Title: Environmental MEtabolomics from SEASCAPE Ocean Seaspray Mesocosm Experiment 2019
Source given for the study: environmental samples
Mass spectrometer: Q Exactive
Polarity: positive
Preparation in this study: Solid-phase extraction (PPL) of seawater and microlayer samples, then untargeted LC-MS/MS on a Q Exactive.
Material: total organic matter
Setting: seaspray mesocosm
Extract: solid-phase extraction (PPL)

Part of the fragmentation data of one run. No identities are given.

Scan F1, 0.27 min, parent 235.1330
mass/charge:
119.085; 128.062; 133.101; 147.079; 147.116; 149.024; 151.075; 161.095; 161.133; 171.117; 175.075; 175.111; 179.107; 189.090; 189.127; 193.100; 193.123; 207.101; 207.116; 207.136; 217.121; 235.130
intensity:
130; 91; 159; 120; 135; 459; 192; 188; 161; 115; 279; 224; 356; 119; 251; 76; 284; 75; 113; 103; 128; 999

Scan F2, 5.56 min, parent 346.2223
mass/charge:
60.044; 93.070; 95.085; 102.055; 105.070; 107.085; 119.085; 120.065; 133.101; 147.117; 159.117; 171.117; 175.087; 199.148; 217.159; 233.093; 245.154; 263.164; 284.222; 310.202; 328.212; 346.227
intensity:
53; 44; 48; 999; 48; 53; 41; 490; 51; 94; 49; 41; 62; 45; 48; 52; 69; 59; 55; 59; 401; 922

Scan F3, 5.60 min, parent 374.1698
mass/charge:
123.081; 135.082; 214.097; 243.088; 259.079; 283.133; 287.109; 299.102; 299.141; 300.134; 301.139; 315.096; 315.131; 329.109; 329.148; 343.091; 343.130; 343.165; 344.169; 357.105; 357.144; 374.164
intensity:
26; 35; 31; 45; 999; 30; 49; 42; 28; 48; 38; 37; 35; 26; 29; 46; 63; 27; 25; 54; 58; 33

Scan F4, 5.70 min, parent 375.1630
mass/charge:
86.096; 122.071; 188.033; 227.960; 243.087; 259.079; 269.118; 287.107; 297.123; 300.134; 313.121; 315.099; 315.134; 329.110; 329.147; 343.130; 343.167; 344.175; 346.176; 357.110; 357.146; 375.162
intensity:
11; 14; 21; 16; 17; 561; 15; 29; 12; 16; 14; 17; 17; 14; 15; 38; 12; 13; 13; 12; 32; 999

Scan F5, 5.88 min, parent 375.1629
mass/charge:
214.098; 259.079; 283.108; 287.106; 300.133; 315.132; 329.146; 343.019; 343.091; 343.129; 344.170; 357.103; 357.141; 357.180; 375.162
intensity:
15; 585; 23; 33; 31; 22; 19; 13; 15; 49; 16; 13; 26; 18; 999

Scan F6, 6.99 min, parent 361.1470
mass/charge:
218.104; 226.086; 241.097; 245.177; 247.107; 268.098; 269.093; 273.168; 283.109; 287.103; 289.163; 299.183; 301.118; 311.102; 315.133; 315.178; 329.114; 329.151; 333.145; 343.127; 343.166; 361.149
intensity:
34; 16; 29; 16; 17; 19; 38; 29; 23; 47; 27; 19; 53; 18; 25; 291; 23; 17; 22; 18; 18; 999

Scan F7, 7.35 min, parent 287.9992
mass/charge:
146.071; 160.087; 161.095; 176.082; 287.999
intensity:
12; 8; 89; 84; 999

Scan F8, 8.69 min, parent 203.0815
mass/charge:
131.085; 133.065; 157.076; 157.101; 159.092; 161.060; 161.096; 175.087; 175.111; 203.083
intensity:
37; 30; 49; 24; 468; 39; 27; 999; 41; 575

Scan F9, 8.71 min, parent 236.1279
mass/charge:
71.085; 88.112; 148.039; 149.023; 162.091; 168.057; 176.070; 176.107; 190.122; 192.056; 192.101; 200.062; 204.101; 208.133; 210.112; 216.057; 218.080; 218.117; 220.052; 221.096; 224.062; 236.126
intensity:
109; 97; 836; 999; 115; 79; 59; 68; 109; 226; 61; 72; 64; 146; 122; 138; 64; 717; 123; 64; 221; 827

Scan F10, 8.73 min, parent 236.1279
mass/charge:
71.085; 88.112; 148.039; 149.023; 162.091; 168.056; 172.120; 176.071; 176.107; 192.057; 192.102; 200.062; 204.102; 208.096; 208.133; 210.112; 216.057; 218.081; 218.117; 220.051; 224.064; 236.126
intensity:
84; 73; 843; 999; 68; 43; 41; 66; 52; 113; 46; 65; 62; 44; 73; 109; 112; 70; 653; 94; 122; 646

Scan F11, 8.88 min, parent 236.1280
mass/charge:
71.085; 88.112; 148.039; 149.023; 162.091; 176.070; 176.107; 190.061; 190.122; 192.057; 192.102; 203.947; 204.065; 204.101; 208.133; 210.112; 216.057; 218.081; 218.117; 220.051; 224.062; 236.126
intensity:
72; 84; 857; 999; 51; 42; 45; 185; 93; 136; 49; 41; 77; 51; 142; 183; 88; 60; 727; 62; 116; 869

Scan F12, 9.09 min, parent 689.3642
mass/charge:
122.071; 123.079; 176.107; 177.115; 206.117; 216.103; 234.113; 601.274; 601.371
intensity:
71; 38; 999; 112; 211; 39; 107; 74; 541

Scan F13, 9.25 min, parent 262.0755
mass/charge:
234.081; 235.084; 262.076
intensity:
584; 55; 999

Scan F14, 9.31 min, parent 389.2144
mass/charge:
135.081; 331.209; 347.164
intensity:
136; 999; 121

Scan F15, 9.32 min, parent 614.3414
mass/charge:
114.066; 122.071; 170.129; 254.151; 270.181; 271.108; 298.176; 448.245
intensity:
208; 22; 20; 38; 248; 40; 999; 50

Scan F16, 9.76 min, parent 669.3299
mass/charge:
122.072
intensity:
999

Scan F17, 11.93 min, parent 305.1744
mass/charge:
95.085; 105.033; 111.080; 121.101; 123.080; 125.096; 137.096; 139.075; 151.075; 165.091; 193.086; 201.127; 203.107; 227.143; 229.122; 231.101; 245.116; 245.153; 259.169; 269.154; 287.164; 305.177
intensity:
136; 784; 942; 145; 118; 135; 119; 178; 134; 472; 999; 141; 215; 312; 182; 158; 131; 367; 178; 354; 447; 845

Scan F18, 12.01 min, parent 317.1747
mass/charge:
157.101; 183.117; 187.112; 201.127; 211.111; 215.107; 225.128; 243.112; 243.138; 245.118; 253.160; 257.119; 257.152; 260.140; 271.108; 271.135; 271.168; 285.122; 299.105; 299.169; 299.198; 317.177
intensity:
73; 61; 58; 57; 67; 93; 69; 73; 108; 122; 67; 57; 89; 134; 58; 76; 147; 68; 74; 117; 109; 999

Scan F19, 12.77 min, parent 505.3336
mass/charge:
433.188; 505.334
intensity:
5; 999

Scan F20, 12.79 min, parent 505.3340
mass/charge:
505.210; 505.274; 505.334
intensity:
32; 102; 999

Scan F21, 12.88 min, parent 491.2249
mass/charge:
129.052; 269.078; 357.132; 375.141; 491.229
intensity:
220; 55; 22; 926; 999

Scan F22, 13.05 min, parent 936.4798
mass/charge:
166.086; 167.089; 296.112; 310.129; 472.181
intensity:
999; 61; 56; 75; 54

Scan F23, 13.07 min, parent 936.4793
mass/charge:
107.073; 166.086; 167.090; 296.112; 310.128; 472.194; 473.198
intensity:
20; 999; 52; 59; 84; 52; 20

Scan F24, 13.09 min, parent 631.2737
mass/charge:
98.097; 122.072; 168.139; 258.187; 274.908; 283.110; 301.119; 380.242; 460.016; 469.077; 483.290; 500.255; 511.285; 527.268; 537.267; 543.316; 569.280; 587.214; 587.310; 595.454; 612.461; 613.462
intensity:
48; 84; 103; 45; 42; 76; 51; 45; 73; 45; 100; 89; 78; 223; 233; 161; 220; 129; 999; 78; 47; 83

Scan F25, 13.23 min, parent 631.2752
mass/charge:
104.107; 257.129; 439.223; 483.277; 485.232; 500.242; 506.244; 511.272; 527.282; 528.288; 537.267; 538.272; 543.315; 544.317; 556.287; 569.296; 570.299; 587.171; 587.215; 587.309; 588.312; 613.289
intensity:
32; 28; 31; 73; 32; 73; 50; 112; 230; 51; 214; 71; 165; 37; 51; 225; 57; 50; 142; 999; 197; 39

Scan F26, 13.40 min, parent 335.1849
mass/charge:
145.104; 157.104; 159.047; 163.078; 173.099; 177.089; 181.083; 191.108; 201.090; 215.143; 219.101; 243.102; 243.139; 247.096; 257.154; 261.149; 271.169; 275.127; 275.163; 285.148; 303.159; 335.182
intensity:
16; 18; 169; 19; 26; 50; 31; 18; 36; 36; 41; 16; 20; 80; 19; 18; 19; 21; 24; 40; 450; 999

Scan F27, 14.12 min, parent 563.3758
mass/charge:
104.107; 122.071; 184.073; 283.125
intensity:
235; 964; 999; 489

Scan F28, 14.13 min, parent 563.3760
mass/charge:
122.072; 184.073
intensity:
866; 999

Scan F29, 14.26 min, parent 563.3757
mass/charge:
184.074
intensity:
999

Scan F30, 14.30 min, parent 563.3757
mass/charge:
563.264; 563.306; 563.394
intensity:
53; 115; 999

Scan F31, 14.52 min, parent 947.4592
mass/charge:
85.028; 97.028; 115.039; 127.039; 133.049; 161.070; 162.078; 205.097; 207.076; 249.087; 309.107; 351.158; 353.137; 531.355; 549.353; 567.292; 567.381
intensity:
24; 27; 38; 33; 44; 71; 55; 128; 24; 53; 50; 31; 33; 40; 154; 98; 999

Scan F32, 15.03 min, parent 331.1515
mass/charge:
107.086; 135.081; 145.102; 151.076; 159.081; 159.118; 161.096; 169.102; 171.117; 173.097; 183.117; 187.112; 211.149; 215.107; 229.123; 248.985; 253.160; 271.168; 273.022; 285.184; 313.183; 331.155
intensity:
20; 19; 21; 21; 18; 23; 23; 18; 21; 23; 18; 19; 20; 20; 22; 23; 19; 27; 20; 30; 34; 999

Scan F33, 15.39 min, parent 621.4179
mass/charge:
161.096; 184.074
intensity:
999; 940

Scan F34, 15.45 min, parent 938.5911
mass/charge:
86.096; 157.134; 158.117; 185.165; 186.112; 213.159; 214.118; 215.139; 256.166; 257.149; 328.186; 399.223
intensity:
66; 38; 33; 118; 124; 100; 31; 54; 35; 680; 999; 286

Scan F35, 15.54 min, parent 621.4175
mass/charge:
143.088; 184.073
intensity:
484; 999

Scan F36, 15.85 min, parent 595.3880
mass/charge:
81.070; 83.086; 95.085; 109.102; 122.071; 123.080; 150.066; 231.124; 249.134; 255.128; 281.107; 283.122; 435.186; 479.276; 577.396
intensity:
20; 24; 25; 25; 999; 24; 25; 24; 119; 41; 68; 257; 28; 21; 87

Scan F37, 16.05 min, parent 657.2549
mass/charge:
495.241; 510.239; 511.172; 511.234; 512.238; 525.115; 525.148; 525.228; 526.231; 535.235; 536.241; 537.232; 539.162; 539.229; 540.232; 553.262; 558.264; 570.265; 571.269; 585.275; 597.256; 598.259
intensity:
128; 74; 46; 624; 229; 60; 78; 999; 274; 139; 113; 66; 72; 834; 262; 115; 55; 343; 125; 44; 213; 66

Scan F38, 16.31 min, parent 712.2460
mass/charge:
86.096; 104.107; 125.000; 184.073
intensity:
191; 484; 101; 999

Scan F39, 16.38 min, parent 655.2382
mass/charge:
122.071; 475.226; 477.230; 493.237; 503.222; 507.239; 508.155; 508.186; 508.247; 509.234; 510.239; 523.236; 524.241; 533.234; 534.242; 535.247; 537.149; 537.229; 538.234; 551.230; 568.252; 595.240
intensity:
39; 37; 105; 103; 36; 124; 63; 67; 999; 220; 46; 149; 82; 121; 171; 39; 41; 397; 31; 56; 162; 105

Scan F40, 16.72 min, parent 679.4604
mass/charge:
72.914; 86.083; 86.088; 96.080; 102.848; 124.940; 157.006; 167.107; 184.074; 266.718; 407.911; 650.493; 669.436
intensity:
700; 999; 742; 857; 693; 768; 720; 871; 901; 764; 729; 764; 771

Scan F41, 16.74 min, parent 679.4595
mass/charge:
161.097; 184.073; 224.066; 307.741; 335.156; 379.316
intensity:
632; 999; 697; 636; 658; 698

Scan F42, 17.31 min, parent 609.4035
mass/charge:
81.044; 81.070; 95.085; 109.101; 122.071; 147.117; 150.066; 231.124; 249.134; 255.127; 281.107; 283.122; 379.216; 416.327; 577.397
intensity:
23; 28; 23; 22; 999; 21; 31; 35; 111; 46; 105; 298; 23; 24; 87

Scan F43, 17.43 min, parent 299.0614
mass/charge:
95.086; 119.085; 145.102; 149.096; 157.101; 169.101; 171.118; 189.128; 197.133; 199.148; 211.112; 211.149; 215.107; 225.127; 225.165; 239.142; 239.180; 243.139; 253.159; 253.196; 281.155; 281.190
intensity:
814; 761; 620; 705; 557; 579; 622; 639; 557; 625; 549; 705; 999; 894; 674; 896; 609; 709; 764; 721; 842; 709

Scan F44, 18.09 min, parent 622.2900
mass/charge:
110.096; 138.091; 147.117; 156.102; 414.263; 432.266; 433.270; 450.277; 451.281; 468.288; 470.329; 488.305; 489.309; 506.243; 506.319; 507.323; 524.216; 524.252; 524.331; 524.412; 525.256; 525.333
intensity:
46; 33; 48; 294; 28; 118; 26; 123; 29; 30; 26; 78; 22; 32; 339; 98; 59; 113; 999; 35; 32; 276

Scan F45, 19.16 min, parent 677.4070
mass/charge:
145.101; 157.102; 184.073; 607.201
intensity:
293; 267; 999; 256

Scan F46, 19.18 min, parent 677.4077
mass/charge:
184.073; 206.478
intensity:
999; 224

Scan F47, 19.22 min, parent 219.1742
mass/charge:
203.143; 219.174
intensity:
111; 999

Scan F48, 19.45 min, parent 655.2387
mass/charge:
104.107; 149.096; 451.212; 465.229; 466.238; 467.212; 492.213; 495.203; 496.209; 509.195; 519.203; 520.209; 521.197; 523.235; 524.240; 539.208; 551.229; 568.119; 568.161; 568.250; 583.260; 595.242
intensity:
43; 141; 92; 123; 163; 83; 75; 270; 70; 475; 183; 161; 44; 83; 131; 48; 210; 67; 100; 999; 79; 64

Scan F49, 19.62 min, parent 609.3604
mass/charge:
95.085; 105.108; 115.086; 133.101; 145.101; 161.096; 184.073; 185.020; 249.126; 327.314; 351.302; 549.267
intensity:
473; 322; 737; 648; 377; 390; 441; 308; 324; 316; 866; 999

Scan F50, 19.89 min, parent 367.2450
mass/charge:
201.074; 367.246
intensity:
17; 999

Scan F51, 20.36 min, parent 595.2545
mass/charge:
115.087; 133.102; 434.255; 475.249; 477.229; 478.236; 491.258; 492.264; 501.170; 501.243; 502.249; 503.223; 507.290; 519.254; 533.272; 534.277; 551.158; 551.199; 551.285; 552.287; 559.254; 577.266
intensity:
43; 39; 46; 158; 67; 108; 41; 39; 38; 398; 51; 178; 350; 40; 292; 38; 62; 129; 999; 70; 61; 151

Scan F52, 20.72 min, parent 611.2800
mass/charge:
477.233; 478.240; 479.246; 487.239; 501.222; 504.251; 505.254; 515.238; 517.251; 519.245; 523.269; 531.242; 532.258; 533.261; 535.272; 550.270; 551.274; 552.281; 561.258; 565.287; 579.270; 593.287
intensity:
150; 223; 156; 415; 202; 147; 415; 182; 477; 197; 283; 148; 157; 999; 100; 101; 450; 676; 693; 139; 277; 619

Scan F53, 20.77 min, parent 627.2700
mass/charge:
452.219; 453.220; 466.233; 467.236; 468.244; 479.281; 494.228; 494.282; 495.266; 505.250; 511.224; 521.266; 522.272; 523.262; 525.241; 538.258; 539.260; 540.195; 540.263; 549.244; 566.268; 567.251
intensity:
146; 319; 245; 489; 294; 107; 103; 121; 523; 354; 136; 119; 135; 582; 243; 166; 448; 91; 999; 185; 92; 594

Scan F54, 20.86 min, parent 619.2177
mass/charge:
443.223; 444.230; 457.203; 470.212; 471.218; 472.141; 472.169; 472.226; 473.243; 484.186; 486.203; 487.212; 488.220; 497.197; 498.205; 499.214; 515.220; 532.144; 532.210; 533.212; 543.241; 559.221
intensity:
91; 34; 61; 49; 212; 42; 54; 999; 53; 49; 53; 222; 247; 215; 249; 73; 80; 34; 461; 37; 34; 52

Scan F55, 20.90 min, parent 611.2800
mass/charge:
461.232; 477.230; 478.223; 479.245; 487.241; 488.221; 501.231; 505.253; 515.248; 516.259; 517.249; 523.271; 531.253; 532.241; 533.245; 543.244; 550.266; 551.257; 552.262; 561.240; 579.268; 593.284
intensity:
81; 114; 143; 98; 366; 81; 79; 198; 104; 77; 443; 162; 92; 163; 999; 84; 100; 252; 398; 672; 141; 391

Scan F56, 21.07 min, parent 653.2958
mass/charge:
452.255; 457.212; 489.228; 490.232; 515.247; 521.258; 522.144; 531.254; 533.255; 543.173; 543.255; 544.259; 565.299; 571.253; 575.195; 575.285; 576.288; 593.160; 594.175; 603.283; 604.286; 635.313
intensity:
73; 92; 178; 75; 101; 63; 69; 120; 77; 112; 999; 518; 97; 67; 115; 931; 449; 66; 97; 400; 210; 80

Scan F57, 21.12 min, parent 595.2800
mass/charge:
447.220; 448.227; 449.227; 461.226; 462.232; 463.239; 475.243; 493.264; 494.261; 507.227; 533.255; 534.258; 535.160; 535.193; 535.260; 536.262; 563.274; 566.259; 567.289
intensity:
21; 24; 29; 61; 106; 74; 29; 24; 39; 55; 74; 262; 55; 57; 999; 29; 21; 38; 42

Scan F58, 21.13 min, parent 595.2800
mass/charge:
448.228; 449.223; 461.230; 462.234; 463.240; 475.247; 489.268; 494.261; 506.241; 507.243; 533.255; 534.258; 535.160; 535.195; 535.261; 536.264; 566.262; 567.288
intensity:
22; 37; 61; 114; 96; 21; 21; 34; 20; 52; 58; 210; 45; 79; 999; 36; 34; 41

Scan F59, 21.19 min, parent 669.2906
mass/charge:
451.249; 452.256; 481.223; 482.228; 495.238; 496.244; 505.265; 522.242; 523.248; 533.269; 534.258; 537.288; 538.292; 550.257; 551.267; 565.299; 566.285; 567.279; 582.304; 583.306; 591.280; 609.294
intensity:
485; 514; 448; 291; 723; 389; 260; 247; 253; 999; 407; 457; 323; 314; 272; 934; 314; 422; 843; 302; 308; 306

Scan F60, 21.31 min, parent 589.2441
mass/charge:
456.227; 457.239; 458.245; 483.217; 484.224; 485.233; 486.240; 487.253; 489.228; 498.204; 501.241; 502.249; 512.216; 513.168; 513.228; 514.232; 528.227; 529.239; 530.243; 544.260; 545.271; 546.258
intensity:
77; 206; 145; 225; 439; 856; 442; 78; 149; 102; 145; 197; 284; 86; 999; 429; 145; 534; 244; 130; 489; 218

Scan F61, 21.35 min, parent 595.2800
mass/charge:
460.234; 461.228; 462.234; 463.240; 475.249; 489.270; 494.270; 495.157; 507.239; 533.260; 534.274; 535.160; 535.197; 535.277; 549.279; 566.269; 567.305
intensity:
23; 55; 86; 59; 22; 28; 27; 84; 20; 52; 189; 45; 101; 999; 21; 24; 31

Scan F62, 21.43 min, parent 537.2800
mass/charge:
435.213; 435.260; 436.256; 437.260; 447.228; 448.232; 449.223; 462.248; 463.241; 464.297; 465.291; 507.249; 508.248; 508.297; 509.222; 509.282; 510.300; 519.283; 522.254
intensity:
34; 91; 230; 315; 35; 92; 253; 41; 91; 27; 106; 40; 87; 198; 84; 999; 44; 52; 55

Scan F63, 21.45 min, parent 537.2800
mass/charge:
435.213; 435.252; 436.255; 437.210; 437.260; 448.219; 449.223; 450.279; 462.248; 463.240; 465.290; 507.247; 508.245; 508.295; 509.189; 509.219; 509.281; 510.297; 519.266; 522.259; 537.276
intensity:
7; 16; 46; 6; 69; 21; 47; 6; 6; 18; 14; 9; 14; 37; 10; 12; 191; 7; 13; 11; 999
